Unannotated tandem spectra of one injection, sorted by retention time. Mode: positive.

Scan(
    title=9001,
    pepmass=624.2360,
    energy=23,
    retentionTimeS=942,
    peak_list={620.407: 999, 314.170: 969, 576.071: 875, 238.256: 853, 405.359: 801, 160.107: 795}
)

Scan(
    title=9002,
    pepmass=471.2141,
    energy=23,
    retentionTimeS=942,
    peak_list={471.214: 999, 405.319: 34, 237.134: 30, 364.716: 26, 131.977: 25, 50.997: 24, 105.144: 22}
)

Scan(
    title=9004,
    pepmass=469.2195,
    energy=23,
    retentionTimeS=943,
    peak_list={469.220: 999, 342.284: 33, 173.967: 29, 83.918: 28, 162.131: 27, 101.053: 26, 123.918: 26, 123.846: 23, 295.254: 23}
)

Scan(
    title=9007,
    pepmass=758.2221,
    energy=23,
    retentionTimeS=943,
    peak_list={299.062: 999, 429.089: 593, 503.107: 575, 359.028: 404, 415.036: 395, 355.070: 362, 281.051: 359, 239.095: 273, 221.084: 123, 225.043: 113, 167.055: 109, 341.019: 109, 758.224: 100, 149.045: 97}
)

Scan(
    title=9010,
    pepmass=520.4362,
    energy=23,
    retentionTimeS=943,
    peak_list={355.890: 999, 418.299: 978, 433.433: 888, 188.101: 847}
)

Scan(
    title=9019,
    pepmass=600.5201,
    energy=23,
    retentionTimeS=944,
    peak_list={401.563: 999, 179.385: 989, 86.052: 907, 72.782: 871, 65.402: 858, 281.517: 858, 216.769: 808}
)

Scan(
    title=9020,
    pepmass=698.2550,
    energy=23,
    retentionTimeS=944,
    peak_list={102.128: 999, 509.455: 530, 369.122: 447, 397.332: 385, 295.104: 383, 239.095: 307, 537.489: 264, 440.951: 199}
)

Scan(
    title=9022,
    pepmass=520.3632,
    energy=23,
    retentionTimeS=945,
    peak_list={119.361: 999, 188.323: 992, 141.690: 932, 104.248: 909, 59.301: 876, 201.802: 872, 420.613: 836, 445.731: 835, 99.437: 830, 98.713: 784, 81.263: 774, 225.639: 759, 279.003: 735}
)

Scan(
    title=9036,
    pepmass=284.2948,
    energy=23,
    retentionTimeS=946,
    peak_list={284.295: 999}
)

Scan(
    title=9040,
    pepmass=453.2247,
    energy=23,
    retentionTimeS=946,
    peak_list={453.224: 999, 57.070: 45, 183.174: 37, 81.070: 33, 320.164: 31, 156.903: 30, 65.960: 30, 95.086: 30, 98.960: 25, 410.364: 24}
)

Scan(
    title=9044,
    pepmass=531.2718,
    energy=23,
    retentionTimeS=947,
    peak_list={531.272: 999, 266.176: 40, 163.837: 34, 250.051: 31, 68.964: 30, 392.188: 30, 73.952: 29, 398.295: 28, 151.052: 28, 260.800: 28}
)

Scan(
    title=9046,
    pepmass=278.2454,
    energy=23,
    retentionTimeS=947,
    peak_list={278.245: 999, 149.023: 239, 111.021: 136, 169.791: 126, 148.142: 118, 66.013: 115}
)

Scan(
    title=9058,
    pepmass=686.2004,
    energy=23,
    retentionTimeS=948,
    peak_list={431.087: 999, 429.089: 438, 430.088: 363, 357.069: 256, 359.029: 223, 356.071: 223, 355.070: 221, 361.026: 216, 686.205: 133, 360.028: 126, 221.085: 109, 239.094: 95, 225.043: 93, 343.016: 58}
)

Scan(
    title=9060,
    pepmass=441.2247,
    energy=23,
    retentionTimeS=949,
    peak_list={441.225: 999, 441.298: 70, 441.192: 42}
)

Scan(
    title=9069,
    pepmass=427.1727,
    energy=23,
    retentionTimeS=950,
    peak_list={427.172: 999, 156.146: 15}
)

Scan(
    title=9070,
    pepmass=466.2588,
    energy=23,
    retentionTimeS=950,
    peak_list={381.166: 999, 107.967: 562, 438.797: 537, 453.916: 510, 171.115: 480, 222.953: 471, 342.330: 470, 111.916: 464, 210.153: 462, 340.062: 452, 63.086: 451, 266.111: 450, 72.005: 450, 227.167: 447}
)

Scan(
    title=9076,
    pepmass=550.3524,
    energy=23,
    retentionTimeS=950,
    peak_list={202.089: 999, 356.206: 565, 352.072: 483, 473.024: 482, 231.834: 435}
)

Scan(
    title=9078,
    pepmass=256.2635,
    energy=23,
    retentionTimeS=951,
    peak_list={256.263: 999, 256.186: 10}
)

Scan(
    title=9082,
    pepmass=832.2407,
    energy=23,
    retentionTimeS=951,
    peak_list={355.070: 999, 299.062: 325, 429.088: 218, 239.095: 190, 503.108: 189, 221.085: 143, 202.089: 135, 281.053: 134, 415.037: 108, 192.173: 80, 369.123: 79, 506.100: 76, 87.899: 66, 219.065: 65}
)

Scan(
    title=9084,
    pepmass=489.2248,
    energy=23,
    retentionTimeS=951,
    peak_list={489.225: 999, 433.251: 20, 377.187: 12, 418.995: 12}
)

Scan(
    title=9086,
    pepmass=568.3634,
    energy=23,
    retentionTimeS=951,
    peak_list={483.271: 999, 417.832: 287, 548.406: 280, 512.144: 252, 71.971: 232, 77.111: 228, 86.089: 218, 86.093: 214}
)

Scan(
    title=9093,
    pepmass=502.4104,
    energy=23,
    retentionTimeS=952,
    peak_list={299.061: 999, 415.037: 681, 281.052: 343, 115.980: 325, 374.316: 305, 153.030: 287, 230.060: 285, 222.195: 283}
)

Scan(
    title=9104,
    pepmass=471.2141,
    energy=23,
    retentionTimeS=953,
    peak_list={471.214: 999, 405.321: 40, 350.361: 28, 53.901: 25, 322.990: 24, 139.127: 24, 299.223: 23, 65.894: 23, 177.189: 21, 92.876: 21, 202.043: 21, 454.421: 21, 204.964: 20}
)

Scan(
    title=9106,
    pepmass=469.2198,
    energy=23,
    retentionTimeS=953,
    peak_list={469.220: 999, 202.066: 50, 64.977: 27, 324.803: 27, 65.973: 24, 291.110: 23, 71.888: 22}
)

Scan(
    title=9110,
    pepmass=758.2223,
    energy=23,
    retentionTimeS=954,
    peak_list={299.062: 999, 429.089: 628, 503.107: 507, 355.070: 499, 415.036: 396, 281.051: 339, 359.029: 326, 239.095: 199, 221.084: 132, 758.218: 118, 167.056: 98, 225.043: 88, 341.020: 75, 299.082: 69}
)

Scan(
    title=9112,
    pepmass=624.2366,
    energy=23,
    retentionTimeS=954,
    peak_list={295.103: 999, 399.669: 744, 311.819: 674, 379.713: 637, 328.306: 624, 361.246: 605, 144.815: 592, 598.422: 587, 193.910: 542}
)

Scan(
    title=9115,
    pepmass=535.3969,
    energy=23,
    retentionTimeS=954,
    peak_list={535.396: 999, 415.037: 17, 299.061: 16, 500.247: 14, 281.051: 14, 331.144: 13, 180.114: 12, 493.257: 12, 94.046: 11}
)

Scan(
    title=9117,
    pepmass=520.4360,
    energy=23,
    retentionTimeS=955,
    peak_list={166.977: 999, 134.840: 960, 103.120: 932, 398.980: 911, 317.907: 908, 67.026: 889, 60.013: 883, 189.966: 816}
)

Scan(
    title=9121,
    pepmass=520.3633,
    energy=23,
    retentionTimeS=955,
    peak_list={55.647: 999, 471.739: 996, 100.229: 987, 85.224: 970, 60.713: 940, 185.767: 935, 56.227: 933, 58.825: 927, 92.725: 918, 125.184: 898, 75.214: 885, 131.752: 885, 68.854: 808}
)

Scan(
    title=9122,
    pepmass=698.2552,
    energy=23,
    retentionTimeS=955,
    peak_list={102.128: 999, 369.122: 334, 509.455: 311, 295.103: 281, 537.488: 245, 239.094: 228, 221.084: 168, 125.988: 135, 225.044: 133, 663.135: 131, 461.332: 121, 481.424: 121, 547.313: 118, 291.153: 117}
)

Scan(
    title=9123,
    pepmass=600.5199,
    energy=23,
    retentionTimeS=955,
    peak_list={212.175: 999, 443.234: 963, 311.052: 948, 495.229: 943, 327.027: 910}
)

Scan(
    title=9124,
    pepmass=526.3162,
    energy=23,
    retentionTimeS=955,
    peak_list={441.225: 999, 327.201: 339, 202.066: 223, 107.967: 189, 400.092: 163, 209.117: 144, 410.826: 141, 81.047: 140, 202.859: 128, 241.821: 122, 199.979: 116}
)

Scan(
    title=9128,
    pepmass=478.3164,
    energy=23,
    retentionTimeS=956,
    peak_list={339.355: 999, 102.990: 994, 152.837: 945, 65.930: 933, 112.037: 900, 92.933: 885}
)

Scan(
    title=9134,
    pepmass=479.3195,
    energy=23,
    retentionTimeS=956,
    peak_list={121.888: 999, 73.995: 952, 60.898: 923, 173.936: 919, 115.148: 894, 273.020: 885, 239.243: 875, 197.091: 858, 256.781: 772}
)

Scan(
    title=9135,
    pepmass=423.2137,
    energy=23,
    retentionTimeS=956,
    peak_list={64.185: 999, 111.016: 810, 192.095: 808, 78.095: 772, 75.632: 768, 57.533: 736, 55.250: 721, 58.333: 699, 82.863: 699, 338.568: 694}
)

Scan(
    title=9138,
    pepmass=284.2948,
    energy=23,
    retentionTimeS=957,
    peak_list={284.295: 999}
)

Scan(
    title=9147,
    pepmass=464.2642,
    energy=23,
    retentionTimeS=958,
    peak_list={232.009: 999, 316.034: 967, 101.996: 879, 145.095: 846, 149.024: 837}
)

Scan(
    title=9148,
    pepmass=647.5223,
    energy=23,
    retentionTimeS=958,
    peak_list={647.520: 999, 103.119: 20}
)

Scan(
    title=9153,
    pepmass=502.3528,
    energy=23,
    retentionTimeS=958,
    peak_list={415.037: 999, 299.062: 833, 281.051: 514, 124.126: 481, 271.224: 443, 357.220: 437, 277.277: 430, 491.502: 428, 153.089: 390}
)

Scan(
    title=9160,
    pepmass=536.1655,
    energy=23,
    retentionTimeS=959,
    peak_list={299.062: 999, 415.037: 552, 503.108: 449, 301.113: 348, 281.052: 342, 64.052: 322, 157.919: 322, 312.700: 316, 71.099: 304, 57.894: 302, 91.948: 288, 83.954: 277, 195.978: 272}
)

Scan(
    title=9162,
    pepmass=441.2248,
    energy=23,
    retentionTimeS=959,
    peak_list={441.224: 999, 441.298: 58}
)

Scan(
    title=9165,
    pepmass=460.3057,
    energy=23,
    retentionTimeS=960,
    peak_list={460.306: 999, 71.053: 945, 79.010: 923, 408.687: 918, 183.804: 892, 264.984: 853, 123.910: 834}
)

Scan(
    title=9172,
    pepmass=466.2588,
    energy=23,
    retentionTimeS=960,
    peak_list={381.170: 999, 397.093: 655, 70.983: 492, 54.061: 479}
)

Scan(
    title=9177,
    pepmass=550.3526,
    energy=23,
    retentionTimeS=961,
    peak_list={71.904: 999, 510.275: 897, 286.157: 880, 383.737: 869, 333.385: 852, 315.150: 852}
)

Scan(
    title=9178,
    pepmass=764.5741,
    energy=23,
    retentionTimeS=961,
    peak_list={102.128: 999, 663.454: 204, 607.391: 158, 202.089: 69, 746.682: 54, 250.884: 40, 203.980: 37}
)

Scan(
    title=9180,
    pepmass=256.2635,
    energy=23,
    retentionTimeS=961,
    peak_list={256.263: 999, 256.185: 7, 256.046: 5}
)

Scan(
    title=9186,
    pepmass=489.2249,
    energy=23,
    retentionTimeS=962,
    peak_list={489.225: 999, 377.189: 10, 418.995: 8, 433.250: 8, 121.076: 7, 463.102: 7, 116.906: 6}
)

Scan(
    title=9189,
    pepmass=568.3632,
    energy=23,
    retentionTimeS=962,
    peak_list={483.270: 999, 413.032: 272, 167.093: 186}
)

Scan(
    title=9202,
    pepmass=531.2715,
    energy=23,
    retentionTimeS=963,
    peak_list={531.271: 999, 481.070: 28, 184.225: 28, 442.231: 27, 61.907: 26}
)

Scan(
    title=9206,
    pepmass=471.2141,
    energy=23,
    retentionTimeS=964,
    peak_list={471.214: 999, 237.134: 35, 405.322: 30, 69.035: 23, 438.180: 21, 398.182: 21, 77.918: 20}
)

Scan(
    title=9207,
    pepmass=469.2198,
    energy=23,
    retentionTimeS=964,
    peak_list={469.219: 999, 290.679: 31, 174.975: 25, 146.923: 24}
)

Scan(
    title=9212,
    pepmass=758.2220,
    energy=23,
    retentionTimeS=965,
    peak_list={299.062: 999, 429.089: 549, 503.108: 542, 355.070: 448, 415.037: 443, 281.051: 327, 359.029: 246, 221.084: 155, 239.095: 123, 149.045: 93, 341.019: 89, 758.222: 87, 167.056: 82, 225.043: 79}
)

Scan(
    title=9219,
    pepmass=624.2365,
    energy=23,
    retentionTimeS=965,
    peak_list={221.085: 999, 369.121: 814, 465.561: 742, 74.966: 734, 357.844: 732, 65.963: 702, 88.040: 689, 103.109: 679}
)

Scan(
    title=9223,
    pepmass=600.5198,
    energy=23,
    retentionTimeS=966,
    peak_list={243.766: 999, 434.008: 975, 352.092: 974, 271.731: 962, 133.086: 957, 302.838: 954, 423.316: 924}
)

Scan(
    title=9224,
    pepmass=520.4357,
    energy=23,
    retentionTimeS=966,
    peak_list={202.089: 999, 203.922: 592, 203.934: 556, 207.071: 546}
)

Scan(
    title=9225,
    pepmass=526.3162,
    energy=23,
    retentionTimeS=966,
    peak_list={441.225: 999, 202.089: 230, 327.201: 219, 107.966: 211, 133.086: 165, 248.196: 158, 246.186: 142, 60.922: 142, 177.111: 141, 379.272: 140, 142.172: 130, 190.798: 127}
)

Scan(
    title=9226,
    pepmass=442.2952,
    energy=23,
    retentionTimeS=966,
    peak_list={442.300: 999, 115.073: 214, 94.863: 212, 404.718: 182, 99.050: 181, 83.096: 171, 96.059: 163}
)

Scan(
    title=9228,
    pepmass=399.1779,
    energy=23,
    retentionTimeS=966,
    peak_list={399.178: 999, 134.118: 12, 380.353: 7, 381.356: 7, 116.107: 6}
)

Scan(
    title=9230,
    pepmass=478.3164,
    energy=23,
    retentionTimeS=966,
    peak_list={117.712: 999, 367.498: 978, 92.358: 965, 209.782: 929, 363.627: 902, 120.715: 899, 255.450: 880, 87.876: 879, 160.233: 869, 140.077: 858, 127.506: 821}
)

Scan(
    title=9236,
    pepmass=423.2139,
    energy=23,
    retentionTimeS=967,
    peak_list={423.214: 999, 89.060: 20, 133.086: 13, 142.002: 9, 172.919: 9, 104.885: 9, 271.149: 9, 68.087: 8, 192.853: 8}
)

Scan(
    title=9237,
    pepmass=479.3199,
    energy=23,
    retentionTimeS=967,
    peak_list={424.885: 999, 111.998: 881, 169.110: 736}
)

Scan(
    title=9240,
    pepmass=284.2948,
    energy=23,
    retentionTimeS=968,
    peak_list={284.295: 999}
)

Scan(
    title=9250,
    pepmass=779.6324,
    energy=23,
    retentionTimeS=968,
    peak_list={184.074: 999, 314.219: 435, 627.005: 382, 267.296: 378, 265.132: 376, 143.996: 356}
)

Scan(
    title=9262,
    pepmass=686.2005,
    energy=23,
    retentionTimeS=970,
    peak_list={431.086: 999, 429.089: 412, 430.088: 359, 357.068: 353, 361.026: 234, 355.070: 224, 356.070: 193, 359.029: 164, 686.205: 144, 360.029: 143, 221.084: 98, 239.095: 85, 241.092: 63, 109.089: 56}
)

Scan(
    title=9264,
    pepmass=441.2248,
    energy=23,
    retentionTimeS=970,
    peak_list={441.224: 999, 441.298: 59}
)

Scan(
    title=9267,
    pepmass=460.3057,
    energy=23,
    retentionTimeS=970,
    peak_list={131.855: 999, 304.325: 956, 441.517: 909, 158.202: 887}
)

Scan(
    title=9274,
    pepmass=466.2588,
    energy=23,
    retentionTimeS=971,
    peak_list={107.967: 999, 427.966: 662, 450.290: 630, 70.010: 597}
)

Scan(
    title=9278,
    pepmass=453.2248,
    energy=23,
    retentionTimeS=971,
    peak_list={453.224: 999, 71.086: 61, 81.070: 56, 211.206: 32, 155.143: 31, 88.960: 26, 123.846: 25, 126.885: 22}
)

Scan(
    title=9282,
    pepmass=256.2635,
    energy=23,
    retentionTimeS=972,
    peak_list={256.263: 999, 256.186: 9}
)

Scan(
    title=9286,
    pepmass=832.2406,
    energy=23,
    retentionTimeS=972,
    peak_list={355.070: 999, 299.062: 263, 221.085: 175, 429.089: 169, 415.036: 136, 239.095: 130, 281.051: 112, 503.110: 101, 105.023: 90, 359.028: 78, 227.767: 73, 96.889: 68, 382.378: 65, 157.903: 63}
)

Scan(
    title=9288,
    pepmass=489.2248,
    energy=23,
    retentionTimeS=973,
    peak_list={489.225: 999, 433.250: 17, 202.066: 15, 377.187: 7, 418.998: 6, 443.928: 6, 351.762: 6, 246.202: 6, 277.246: 6}
)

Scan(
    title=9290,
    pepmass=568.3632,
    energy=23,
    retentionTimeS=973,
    peak_list={483.272: 999, 73.068: 226, 241.908: 203, 116.059: 201, 139.941: 201, 168.121: 199, 296.724: 193, 176.868: 189, 164.049: 184, 135.951: 179}
)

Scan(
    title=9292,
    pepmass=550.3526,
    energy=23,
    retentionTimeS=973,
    peak_list={98.113: 999, 116.104: 990, 455.319: 961, 367.882: 894}
)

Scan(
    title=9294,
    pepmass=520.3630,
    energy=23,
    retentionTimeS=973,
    peak_list={256.873: 999, 57.963: 933, 124.117: 906, 211.200: 865}
)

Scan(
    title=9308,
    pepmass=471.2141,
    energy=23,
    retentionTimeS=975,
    peak_list={471.214: 999, 237.133: 32, 146.067: 24}
)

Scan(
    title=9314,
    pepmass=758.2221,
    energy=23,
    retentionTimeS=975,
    peak_list={299.062: 999, 429.088: 722, 503.107: 690, 415.036: 553, 355.070: 504, 359.028: 434, 281.051: 406, 239.095: 214, 149.045: 185, 221.085: 182, 225.044: 137, 341.019: 97, 167.055: 91, 758.221: 77}
)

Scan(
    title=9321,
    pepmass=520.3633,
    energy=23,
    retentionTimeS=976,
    peak_list={334.262: 999, 470.250: 825, 115.010: 789, 68.067: 729}
)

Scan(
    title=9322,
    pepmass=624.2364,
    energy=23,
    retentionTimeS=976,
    peak_list={132.956: 999, 423.890: 960, 203.240: 952, 403.266: 906, 484.655: 888, 145.076: 872}
)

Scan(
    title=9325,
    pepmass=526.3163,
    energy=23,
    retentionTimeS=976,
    peak_list={441.224: 999, 107.967: 200, 327.202: 193, 89.060: 101, 223.895: 92, 90.038: 86}
)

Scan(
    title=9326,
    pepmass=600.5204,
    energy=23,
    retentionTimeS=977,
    peak_list={89.060: 999, 415.253: 879, 79.078: 867, 177.152: 832, 79.081: 811, 86.887: 804, 317.040: 785, 85.056: 724}
)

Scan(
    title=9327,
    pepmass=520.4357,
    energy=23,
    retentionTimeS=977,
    peak_list={299.061: 999, 185.195: 962, 374.700: 961, 149.158: 933, 263.210: 903, 176.094: 798, 242.886: 789}
)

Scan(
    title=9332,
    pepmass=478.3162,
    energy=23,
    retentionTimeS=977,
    peak_list={356.972: 999, 103.889: 957, 388.089: 937, 363.772: 903, 293.800: 868}
)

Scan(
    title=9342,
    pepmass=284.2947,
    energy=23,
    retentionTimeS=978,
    peak_list={284.295: 999}
)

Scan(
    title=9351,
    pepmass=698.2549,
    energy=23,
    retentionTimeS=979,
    peak_list={102.128: 999, 509.455: 435, 369.122: 361, 239.095: 320, 295.103: 315, 481.426: 283, 221.085: 248, 537.489: 232, 397.331: 220, 299.061: 205, 90.881: 171, 244.084: 152}
)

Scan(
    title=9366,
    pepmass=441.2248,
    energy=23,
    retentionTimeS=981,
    peak_list={441.225: 999, 441.298: 64}
)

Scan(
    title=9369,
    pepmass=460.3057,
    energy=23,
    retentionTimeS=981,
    peak_list={202.066: 999, 262.928: 674, 187.823: 632, 69.023: 614, 381.813: 592, 66.951: 591, 272.822: 551}
)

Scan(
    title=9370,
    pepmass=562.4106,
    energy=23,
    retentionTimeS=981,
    peak_list={202.089: 999, 72.953: 638, 103.011: 570, 441.868: 540, 189.994: 509, 110.914: 496, 311.076: 491, 65.065: 490, 202.855: 485, 209.768: 463}
)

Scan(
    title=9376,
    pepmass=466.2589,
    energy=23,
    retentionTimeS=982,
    peak_list={381.167: 999, 157.020: 753, 82.975: 666, 64.030: 665, 325.083: 588}
)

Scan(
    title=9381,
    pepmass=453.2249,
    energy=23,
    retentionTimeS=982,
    peak_list={453.224: 999, 81.070: 71, 57.070: 51, 71.086: 39, 155.143: 39, 183.175: 37, 95.086: 31, 345.322: 27, 127.112: 26, 99.081: 26, 133.085: 26, 314.145: 24}
)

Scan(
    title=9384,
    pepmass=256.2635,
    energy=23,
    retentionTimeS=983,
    peak_list={256.263: 999, 256.185: 8}
)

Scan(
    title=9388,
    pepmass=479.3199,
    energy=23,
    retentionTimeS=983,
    peak_list={69.261: 999, 194.882: 972, 451.603: 970, 51.681: 929, 244.976: 896, 120.052: 883, 56.429: 824}
)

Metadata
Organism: Homo sapiens
Mass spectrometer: Thermo Orbitrap Exploris 240
Treatment: HCMV infection (TB40/E-GFP)
Material: cultured fibroblast cells
Time: 72 hours post infection
Strain: HFF-hTERT fibroblasts
Sample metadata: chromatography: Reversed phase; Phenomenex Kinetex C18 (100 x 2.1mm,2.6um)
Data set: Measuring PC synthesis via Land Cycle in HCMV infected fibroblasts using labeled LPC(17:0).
